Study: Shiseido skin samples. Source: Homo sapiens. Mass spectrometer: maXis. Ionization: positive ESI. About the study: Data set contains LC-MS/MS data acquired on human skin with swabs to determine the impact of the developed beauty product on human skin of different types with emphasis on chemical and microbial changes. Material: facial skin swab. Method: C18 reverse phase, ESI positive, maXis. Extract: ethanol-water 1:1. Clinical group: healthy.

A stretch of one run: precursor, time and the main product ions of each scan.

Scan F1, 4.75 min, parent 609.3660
{[103.075,11.1], [117.089,6.9], [133.086,8.2], [147.105,9.2], [162.112,6.2], [177.115,6.3], [191.130,7.1], [221.139,10.0], [266.175,7.4], [317.173,6.8], [328.043,6.8], [342.677,6.2], [354.130,8.2], [435.938,6.0], [457.830,6.3], [459.307,7.8], [479.308,8.3], [588.004,6.5], [590.963,5.9], [606.878,30.7], [607.389,46.6], [609.364,100.0]}

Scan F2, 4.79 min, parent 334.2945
{[110.107,21.8], [132.103,51.2], [150.111,11.0], [217.156,22.0], [227.204,55.4], [228.207,29.7], [233.072,26.8], [251.077,9.7], [280.232,8.7], [288.893,8.9], [299.281,11.3], [315.218,28.6], [316.280,63.2], [317.391,20.5], [326.118,34.4], [332.206,22.0], [332.283,98.7], [334.290,100.0]}

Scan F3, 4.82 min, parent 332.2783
{[83.049,14.4], [119.032,14.7], [132.097,13.1], [176.117,12.0], [217.146,9.2], [219.066,13.1], [219.100,11.7], [227.202,27.5], [228.959,10.2], [268.253,15.6], [273.255,11.4], [279.240,14.4], [281.859,11.4], [282.041,14.2], [294.898,13.3], [295.167,10.8], [312.204,9.7], [314.874,8.5], [316.282,27.5], [325.144,11.1], [328.054,9.5], [332.279,100.0]}

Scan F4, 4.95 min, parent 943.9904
{[160.081,4.6], [197.956,3.6], [265.160,3.3], [345.242,3.3], [356.140,4.5], [439.813,3.0], [440.193,3.6], [443.537,2.7], [451.235,3.6], [480.474,2.9], [484.791,2.9], [520.839,4.2], [560.432,4.6], [573.721,3.8], [575.726,4.3], [591.311,3.9], [649.240,3.3], [702.718,3.5], [703.733,3.7], [833.200,3.5], [941.622,5.2], [943.995,100.0]}

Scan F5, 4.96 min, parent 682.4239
{[85.062,96.8], [87.079,74.4], [89.050,88.8], [133.085,82.4], [178.118,81.6], [199.127,91.1], [255.086,72.0], [265.180,67.2], [271.100,100.0], [363.326,96.0], [388.879,69.6], [443.286,69.6], [459.280,72.0], [468.371,70.4], [481.315,76.8], [524.815,84.0], [568.750,84.8], [577.419,94.4], [645.416,72.8], [679.951,72.8], [680.312,68.0], [680.440,69.6]}

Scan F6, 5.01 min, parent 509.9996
{[103.071,55.7], [119.110,35.1], [127.077,32.3], [129.093,34.7], [185.045,33.7], [227.073,40.8], [250.912,31.9], [252.209,33.3], [269.901,34.0], [275.162,42.2], [291.130,51.8], [320.880,30.2], [330.980,46.8], [384.993,30.5], [426.082,31.6], [472.111,31.6], [490.417,40.4], [498.487,53.9], [499.188,33.0], [507.143,34.7], [507.300,100.0], [507.504,85.4]}

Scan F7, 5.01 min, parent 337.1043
{[93.071,8.7], [123.117,8.7], [129.048,14.9], [136.048,11.4], [179.062,11.4], [208.099,14.8], [241.073,8.2], [245.062,9.2], [258.087,8.0], [259.083,9.9], [273.100,13.9], [277.097,10.1], [279.910,10.5], [281.134,13.7], [291.111,8.7], [291.895,13.5], [295.105,12.5], [319.162,14.4], [319.239,7.2], [335.210,20.1], [335.234,30.0], [337.101,100.0]}

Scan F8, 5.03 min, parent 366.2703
{[110.072,16.8], [147.105,21.1], [166.087,18.6], [170.086,17.3], [179.110,18.6], [182.083,15.1], [211.118,17.1], [212.122,13.7], [221.950,23.5], [225.118,18.0], [234.991,19.1], [239.124,12.0], [261.173,5.5], [300.671,14.2], [309.362,20.6], [321.173,12.4], [332.363,4.9], [343.102,13.3], [346.228,10.6], [348.253,100.0], [349.415,6.2], [366.266,40.8]}

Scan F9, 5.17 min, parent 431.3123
{[117.095,4.1], [129.057,5.8], [131.107,5.2], [133.066,7.5], [133.088,9.6], [180.088,6.2], [189.142,5.6], [204.083,4.3], [232.932,4.3], [247.234,4.7], [254.247,100.0], [255.254,13.6], [263.081,4.9], [269.036,4.1], [286.078,5.7], [297.132,11.2], [298.280,14.5], [312.283,5.1], [390.944,5.7], [413.829,4.1], [415.208,11.6], [431.314,84.2]}

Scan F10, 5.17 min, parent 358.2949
{[83.021,4.6], [130.085,3.7], [133.034,5.6], [245.063,4.4], [261.217,5.4], [261.919,7.5], [271.937,7.6], [275.110,5.3], [290.273,5.1], [292.900,4.5], [295.278,4.0], [299.223,6.6], [308.907,3.7], [313.203,3.7], [316.158,3.5], [322.268,5.7], [336.872,6.6], [338.983,3.6], [342.252,5.5], [356.215,4.5], [356.281,4.2], [358.295,100.0]}

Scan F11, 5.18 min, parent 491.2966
{[89.061,32.4], [103.076,40.3], [117.094,24.8], [133.063,15.3], [133.086,42.4], [147.096,32.5], [165.097,14.3], [169.078,18.4], [171.141,13.7], [173.134,17.4], [177.111,13.3], [208.100,17.5], [293.058,13.7], [331.173,14.6], [356.269,21.5], [370.327,13.2], [374.893,13.6], [389.223,18.5], [429.329,13.4], [458.489,14.0], [489.130,14.7], [491.300,100.0]}

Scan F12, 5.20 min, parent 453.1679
{[87.071,7.1], [101.060,6.5], [102.066,8.1], [103.075,31.6], [117.088,11.9], [131.074,7.8], [133.085,6.5], [147.107,8.1], [177.111,7.1], [191.129,9.7], [207.050,9.1], [209.129,7.1], [246.128,8.2], [261.132,10.0], [279.117,7.1], [293.158,8.7], [325.224,7.2], [354.958,7.5], [404.945,7.8], [437.189,8.4], [438.194,7.6], [453.171,100.0]}

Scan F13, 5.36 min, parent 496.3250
{[87.080,16.1], [89.059,25.3], [103.076,42.6], [117.090,100.0], [131.109,12.4], [133.085,14.8], [147.100,43.9], [161.118,25.9], [162.121,11.7], [165.103,13.1], [175.135,11.4], [177.113,11.0], [191.129,35.7], [205.145,19.0], [209.131,12.2], [221.143,11.0], [249.170,14.9], [289.165,12.5], [401.236,11.9], [417.242,12.4], [494.270,16.3], [496.322,12.6]}

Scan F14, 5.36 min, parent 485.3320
{[81.028,16.8], [87.061,23.5], [89.057,45.9], [103.074,100.0], [117.090,91.9], [127.074,16.0], [129.094,28.4], [133.085,59.9], [147.102,42.3], [147.121,18.1], [161.119,42.9], [177.111,50.6], [182.138,16.0], [191.125,28.8], [229.077,16.4], [248.132,15.8], [266.889,16.8], [337.088,15.8], [351.206,19.2], [359.201,45.7], [400.383,17.4], [405.236,17.6]}

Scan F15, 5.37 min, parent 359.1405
{[123.077,4.3], [136.923,7.3], [138.141,4.6], [154.933,7.3], [156.937,4.4], [167.087,4.9], [172.944,11.9], [174.970,4.1], [190.953,20.9], [201.149,5.7], [220.874,4.2], [246.911,6.3], [257.096,5.6], [290.837,4.3], [306.121,5.1], [323.128,12.8], [341.127,100.0], [341.178,5.6], [342.135,17.0], [342.188,4.1], [357.210,4.1], [359.143,79.2]}

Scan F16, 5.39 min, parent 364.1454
{[117.015,31.3], [136.937,19.3], [154.932,23.1], [172.951,32.5], [178.962,17.8], [190.954,38.5], [194.949,20.2], [204.961,18.8], [208.968,21.4], [214.881,17.8], [224.082,24.8], [249.102,19.5], [272.836,27.0], [305.108,52.8], [326.863,21.7], [341.134,93.0], [344.164,20.7], [344.878,46.8], [345.124,49.6], [346.162,19.5], [348.660,19.3], [359.143,100.0]}

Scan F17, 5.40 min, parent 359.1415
{[132.101,12.3], [136.904,4.5], [136.923,15.0], [172.946,14.3], [190.953,19.2], [192.876,4.5], [208.964,6.0], [225.149,5.0], [255.232,41.1], [261.171,6.1], [270.107,5.2], [319.129,6.5], [323.119,6.3], [323.299,4.5], [324.135,9.9], [331.212,4.9], [341.131,100.0], [342.136,14.9], [343.140,9.2], [357.218,6.9], [357.418,4.3], [359.142,51.6]}

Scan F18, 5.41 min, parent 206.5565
{[105.034,100.0], [106.035,5.5], [160.990,20.7], [161.999,7.1], [163.100,9.2], [188.974,6.0], [195.051,13.0], [195.116,2.7], [197.011,6.2], [198.103,7.0], [204.056,10.8]}

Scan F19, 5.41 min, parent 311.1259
{[112.075,10.1], [135.113,9.0], [142.938,38.1], [143.016,2.6], [159.115,13.2], [245.195,11.0], [255.083,9.0], [255.126,13.7], [256.282,1.7], [256.897,8.3], [259.134,10.6], [268.273,38.5], [277.212,15.9], [286.068,9.4], [294.274,10.3], [295.225,13.4], [305.141,11.3], [309.228,8.8], [311.124,100.0]}

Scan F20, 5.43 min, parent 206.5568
{[105.034,100.0], [105.083,15.3], [160.991,18.9], [188.961,17.5], [197.015,15.1], [204.058,27.2]}

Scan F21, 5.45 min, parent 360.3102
{[88.076,4.9], [114.096,1.9], [132.101,22.5], [172.939,1.6], [179.046,1.7], [190.958,3.1], [208.963,2.5], [226.983,1.6], [248.846,2.2], [255.232,21.6], [256.234,7.5], [277.087,1.8], [278.113,1.6], [305.107,2.4], [313.055,1.8], [323.113,3.0], [339.664,1.9], [341.131,25.3], [342.138,6.1], [343.160,2.1], [349.239,1.8], [360.310,100.0]}

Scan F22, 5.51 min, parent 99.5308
{[79.019,57.4], [88.023,100.0], [97.031,61.6]}

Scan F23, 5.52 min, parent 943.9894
{[115.072,7.1], [175.132,8.3], [177.111,8.7], [287.154,7.6], [447.171,5.8], [452.966,5.5], [492.280,5.8], [532.747,6.2], [562.719,6.6], [583.469,6.5], [622.072,7.6], [656.135,5.4], [778.513,6.9], [785.032,6.5], [796.466,6.6], [832.599,5.8], [833.051,7.0], [834.307,6.3], [857.402,8.9], [904.659,14.6], [933.568,6.0], [943.999,100.0]}

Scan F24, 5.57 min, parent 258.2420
{[89.061,80.2], [121.097,29.7], [165.165,64.9], [191.030,58.3], [201.050,100.0], [241.213,60.5]}

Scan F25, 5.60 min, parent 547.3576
{[94.068,24.6], [103.077,98.0], [106.054,21.3], [117.090,78.2], [131.108,25.0], [133.086,100.0], [147.103,39.4], [161.116,33.8], [166.088,26.1], [184.075,52.1], [218.130,20.8], [245.158,25.8], [254.149,19.9], [282.173,21.4], [323.211,38.5], [331.881,19.3], [350.860,20.1], [442.210,18.8], [513.567,22.8], [544.334,24.3], [544.979,19.3], [545.343,47.9]}

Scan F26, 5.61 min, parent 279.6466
{[104.108,9.9], [112.991,6.2], [168.038,9.6], [173.032,5.9], [177.060,8.8], [179.107,6.5], [184.074,29.5], [185.101,6.3], [191.056,5.3], [195.134,5.8], [209.086,5.6], [222.120,10.1], [233.085,5.3], [233.225,6.2], [240.099,100.0], [241.102,16.2], [243.130,5.6], [248.139,6.1], [253.112,6.7], [263.902,5.5], [269.929,8.0], [274.027,6.7]}

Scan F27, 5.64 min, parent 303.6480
{[81.070,69.0], [134.044,75.7], [151.008,59.1], [167.026,40.9], [174.963,54.5], [184.069,100.0], [184.088,56.8], [202.070,55.3], [216.978,55.3], [217.960,68.2], [240.108,53.0], [241.101,63.6], [254.292,70.4], [255.140,12.9], [256.229,100.0], [262.124,53.0], [275.064,73.5], [284.294,50.0], [285.287,75.7]}

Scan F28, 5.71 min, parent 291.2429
{[81.070,43.2], [111.046,59.6], [121.100,49.2], [123.121,42.1], [133.107,43.2], [135.114,65.6], [141.100,68.3], [161.076,30.6], [165.130,70.0], [198.174,33.3], [224.112,38.8], [226.043,26.2], [231.113,42.1], [231.204,100.0], [232.219,14.2], [235.182,39.9], [240.818,44.3], [255.236,40.4], [263.036,43.2], [273.131,37.7], [275.259,45.9]}

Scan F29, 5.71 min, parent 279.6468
{[104.107,78.5], [114.052,41.4], [167.039,44.6], [167.145,27.4], [184.072,100.0], [193.953,60.7], [198.963,39.8], [210.121,45.2], [216.165,30.1], [216.980,41.4], [223.060,29.0], [233.087,43.0], [237.199,32.8], [240.103,19.9], [243.127,40.9], [244.024,28.0], [244.925,25.8], [251.080,38.7], [257.108,29.6], [261.988,27.4], [267.967,28.5], [269.925,44.6]}

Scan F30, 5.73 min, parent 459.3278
{[117.090,1.8], [126.032,1.8], [127.070,2.0], [149.109,1.9], [192.131,2.2], [209.125,2.4], [232.084,1.6], [261.176,1.9], [274.888,3.2], [276.172,1.6], [282.278,13.3], [283.285,4.7], [285.856,1.6], [337.198,2.4], [345.681,2.3], [352.913,1.6], [370.867,1.7], [378.236,1.6], [411.245,2.4], [450.298,2.5], [457.263,2.1], [459.330,100.0]}
